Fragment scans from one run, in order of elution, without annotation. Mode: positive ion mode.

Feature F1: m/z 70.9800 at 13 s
Ion m/z|Height
70.980|1.00
53.037|0.14
69.235|0.05
55.959|0.05
60.274|0.05

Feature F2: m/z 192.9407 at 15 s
Ion m/z|Height
192.943|1.00
84.960|0.19
174.966|0.18
174.991|0.13
175.050|0.11
160.966|0.11
59.066|0.08
164.901|0.08
72.960|0.05
177.202|0.03

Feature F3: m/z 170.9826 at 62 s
Ion m/z|Height
140.966|1.00
138.960|0.28
139.004|0.28
122.963|0.27
148.966|0.17
152.979|0.16
153.012|0.14
134.941|0.13
84.959|0.12
158.902|0.11

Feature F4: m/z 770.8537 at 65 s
Ion m/z|Height
226.952|1.00
362.928|0.52
430.916|0.31
158.964|0.18
498.900|0.12
90.977|0.11
294.942|0.07
634.876|0.05
566.888|0.04
770.849|0.04

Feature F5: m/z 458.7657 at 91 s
Ion m/z|Height
458.762|1.00
422.788|0.90
420.826|0.42
360.885|0.38
440.862|0.25
420.744|0.25
340.807|0.16
262.910|0.14
304.833|0.10
422.682|0.10

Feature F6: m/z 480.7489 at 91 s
Ion m/z|Height
284.890|1.00
328.854|0.22
386.812|0.22
164.930|0.21
306.872|0.20
365.105|0.20
262.908|0.19
266.878|0.16
142.947|0.10
364.828|0.09

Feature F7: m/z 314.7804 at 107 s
Ion m/z|Height
314.780|1.00
278.872|0.57
80.947|0.34
198.861|0.30
196.868|0.19
276.830|0.16
82.944|0.13
278.823|0.12
254.815|0.11
256.816|0.09

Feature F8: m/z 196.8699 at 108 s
Ion m/z|Height
80.948|1.00
98.984|0.77
178.912|0.11
99.043|0.08
81.106|0.03

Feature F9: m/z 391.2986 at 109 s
Ion m/z|Height
192.160|1.00
200.146|0.67
174.150|0.17
391.299|0.12
296.812|0.04
96.922|0.04
156.138|0.04
182.136|0.03
298.815|0.03
193.163|0.03

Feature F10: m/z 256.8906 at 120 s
Ion m/z|Height
256.892|1.00
198.864|0.16
82.945|0.16
196.863|0.08
238.815|0.07
158.921|0.07
238.930|0.07
220.869|0.05
238.846|0.04
138.904|0.04

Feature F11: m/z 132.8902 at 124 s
Ion m/z|Height
101.008|1.00
114.987|0.88
132.893|0.84
88.968|0.42
87.006|0.17
100.989|0.13
86.963|0.12
119.018|0.07
82.925|0.03
78.028|0.03

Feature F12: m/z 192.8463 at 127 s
Ion m/z|Height
192.846|1.00
174.149|0.39
135.003|0.16
174.974|0.11
174.938|0.11
174.990|0.11
58.063|0.10
80.949|0.09
116.109|0.09
173.140|0.07

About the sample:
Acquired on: 6545 Q-TOF LC/MS
Sample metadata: run type: blank
Title: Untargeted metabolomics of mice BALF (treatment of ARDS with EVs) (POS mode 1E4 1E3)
